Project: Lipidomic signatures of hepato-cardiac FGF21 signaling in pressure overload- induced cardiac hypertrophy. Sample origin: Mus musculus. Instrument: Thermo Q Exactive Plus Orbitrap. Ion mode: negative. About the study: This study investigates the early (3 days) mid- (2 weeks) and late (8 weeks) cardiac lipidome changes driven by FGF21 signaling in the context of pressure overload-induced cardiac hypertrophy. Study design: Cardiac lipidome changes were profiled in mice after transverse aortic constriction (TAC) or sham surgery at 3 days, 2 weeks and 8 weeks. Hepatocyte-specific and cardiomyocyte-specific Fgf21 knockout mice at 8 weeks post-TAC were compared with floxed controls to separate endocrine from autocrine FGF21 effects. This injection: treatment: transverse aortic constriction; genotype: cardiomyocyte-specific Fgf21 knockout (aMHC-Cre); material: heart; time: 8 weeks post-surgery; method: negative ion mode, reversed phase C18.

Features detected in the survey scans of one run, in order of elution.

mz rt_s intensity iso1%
874.4702 575 7.9e6 59
952.4257 575 1.8e6 42
950.4256 575 1.5e6 75
946.4263 575 9.1e5 44
745.6112 575 7.6e5 47
768.5571 575 5.1e5 57
180.8584 575 5.0e5 -
1027.8668 575 4.6e5 56
158.9743 576 2.3e6 4
710.5040 576 6.4e5 44
596.5264 577 1.1e7 39
800.5607 577 2.5e6 47
613.5164 578 9.7e5 45
923.4746 578 6.4e5 51
160.8915 579 4.7e5 -
804.5562 581 7.1e6 50
868.6089 588 2.1e6 54
790.5982 588 1.0e6 46
242.9058 595 8.2e5 -
199.8503 595 5.8e5 -
243.8994 596 1.7e6 -
244.8972 596 1.3e6 -
245.8947 596 6.7e5 -
674.5140 596 5.2e5 42
201.8582 596 4.3e5 -
245.8243 596 4.2e5 -
198.9035 600 4.3e5 -
776.5617 601 1.9e6 49
780.5561 601 5.0e5 47
240.8251 605 6.6e5 -
200.8581 606 1.7e6 -
243.8241 606 7.4e5 -
792.5565 609 8.5e6 48
700.5298 611 3.8e6 43
768.5560 611 3.3e6 44
246.8238 611 9.8e5 -
336.8564 611 5.5e5 12
844.6090 612 1.4e6 50
244.8230 612 7.3e5 -
750.5456 619 1.8e7 48
158.0811 622 4.6e5 -
882.6243 623 1.1e6 58
906.6244 623 9.7e5 52
780.5558 627 2.3e6 49
829.6452 627 6.0e5 47
803.6298 628 1.4e7 49
776.5612 628 9.3e6 51
859.5885 629 7.3e5 62
806.5931 638 5.0e6 49
243.8993 639 9.4e5 -
855.6606 650 3.5e6 50
726.5455 651 6.1e6 49
752.5608 652 4.8e5 45
156.8936 652 5.3e5 -
832.6088 655 2.3e7 50
829.6456 655 3.9e6 50
831.6521 658 5.3e5 -
789.5646 658 5.0e5 27
158.0811 661 4.2e5 -
788.5611 661 1.0e6 -
794.5719 666 2.2e6 47
610.5422 668 7.7e5 45
818.5721 670 1.4e6 52
882.6246 676 4.9e5 -
858.6243 684 1.6e6 51
718.5405 684 1.1e6 42
199.8503 685 6.5e5 -
776.5612 690 8.6e5 46
817.6455 696 7.2e5 -
636.5581 699 7.6e5 42
744.5565 704 5.8e6 44
161.8844 706 4.5e5 -
162.8923 715 9.5e5 -
199.8502 717 6.1e5 -
843.6608 720 7.3e5 55
794.5718 721 6.0e5 49
817.6456 724 4.8e6 48
770.5716 731 7.0e5 48
199.8502 731 5.8e5 -
200.8581 738 2.0e6 -
160.8915 738 6.8e5 -
336.8564 738 6.0e5 -
187.8878 738 4.7e5 -
161.8929 738 4.1e5 -
199.8502 739 6.2e5 -
243.8241 740 7.4e5 -
156.8937 740 6.6e5 -
188.8867 740 5.3e5 -
245.8947 741 1.3e6 -
199.8502 743 6.3e5 -
244.8230 748 7.0e5 -
246.8237 749 1.1e6 -
245.8243 749 4.5e5 -
184.8888 749 4.5e5 -
778.5768 753 1.2e6 46
846.6240 753 5.8e5 -
201.8582 753 4.7e5 -
828.5926 754 1.3e6 51
859.5885 756 4.4e5 59
802.5771 757 9.8e6 50
843.6608 757 1.7e6 47
156.8937 761 5.9e5 -
240.8251 766 6.5e5 -
242.8234 768 4.5e5 -
159.8927 770 6.4e5 -
242.9058 773 9.4e5 -
199.8502 773 6.5e5 -
217.8777 778 5.2e5 -
244.8971 780 4.0e6 5
198.9035 780 1.6e6 -
199.8502 780 5.4e5 -
247.8922 780 4.3e5 -
702.5453 781 1.7e6 41
243.8994 782 8.0e6 -
245.8946 782 3.1e6 -
325.1849 782 2.1e6 -
780.5928 784 5.9e5 56
728.5612 787 4.2e6 40
650.5738 787 8.8e5 48
758.5714 787 5.5e5 45
857.6760 791 4.9e7 52
778.5764 791 8.2e6 50
804.5922 791 2.9e6 53
874.6659 791 1.2e6 55
797.6574 791 7.0e5 45
971.6532 791 4.6e5 56
847.6475 791 4.5e5 -
831.6609 791 5.8e7 53
762.6010 791 1.4e6 58
745.6110 791 1.4e6 -
859.5880 791 1.4e6 60
771.6423 791 7.8e5 49
725.6422 791 6.2e5 42
1044.8574 791 4.5e5 50
742.6320 791 4.4e5 46
839.6195 791 4.2e5 46
848.6505 793 1.6e6 49
729.6161 793 8.8e5 53
945.6376 793 6.9e5 58
843.5933 793 6.9e5 63
821.6319 793 5.2e5 61
1027.8668 793 4.4e5 63
158.0810 794 6.8e5 -
581.5269 794 4.5e5 35
834.6244 795 1.3e6 50
730.5768 795 4.8e5 37
860.6396 797 3.4e6 56
754.5766 797 5.7e6 48
780.5924 797 2.0e6 51
846.6028 800 4.9e5 63
638.5739 802 7.0e6 41
655.5641 802 1.9e6 44
746.5718 803 8.4e5 52
772.5874 804 3.8e6 42
200.8581 804 8.4e5 -
756.5925 804 5.5e5 43
859.6924 807 1.8e6 52
828.6587 807 8.3e5 54
798.6031 807 4.3e5 46
690.6053 807 5.5e6 45
707.5954 807 1.6e6 49
804.5816 807 4.4e5 -
664.5898 808 7.6e6 43
243.8993 808 5.5e6 -
681.5797 808 2.3e6 44
833.6772 808 1.5e6 49
778.5663 808 6.0e5 54
848.6189 808 5.5e5 42
245.8947 809 2.1e6 -
244.8971 809 1.1e6 -
822.6032 810 6.8e5 50
871.6923 811 1.0e6 48
845.6765 813 2.8e7 54
862.6663 813 1.5e6 46
746.6057 813 6.2e5 -
609.5581 813 4.7e5 -
959.6536 813 4.5e5 66
856.6236 815 7.9e5 66
830.6086 816 8.9e5 61
806.6081 816 5.3e5 46
243.8994 820 7.6e6 -
245.8947 821 2.9e6 -
678.6052 821 4.6e5 -
652.5897 822 2.0e6 38
669.5799 822 6.4e5 42
198.9035 823 8.3e5 -
756.5922 823 7.9e5 52
730.5769 823 7.8e5 40
201.9400 823 4.6e5 -
244.8971 824 2.1e6 -
200.8581 824 8.3e5 -
678.6052 827 3.6e6 43
695.5955 827 1.1e6 42
847.6926 827 4.7e5 50
859.6923 831 2.4e7 54
973.6696 831 5.0e5 61
876.6823 832 1.4e6 54
204.9396 836 8.0e5 -
202.9389 836 5.7e5 -
692.6209 838 8.9e6 47
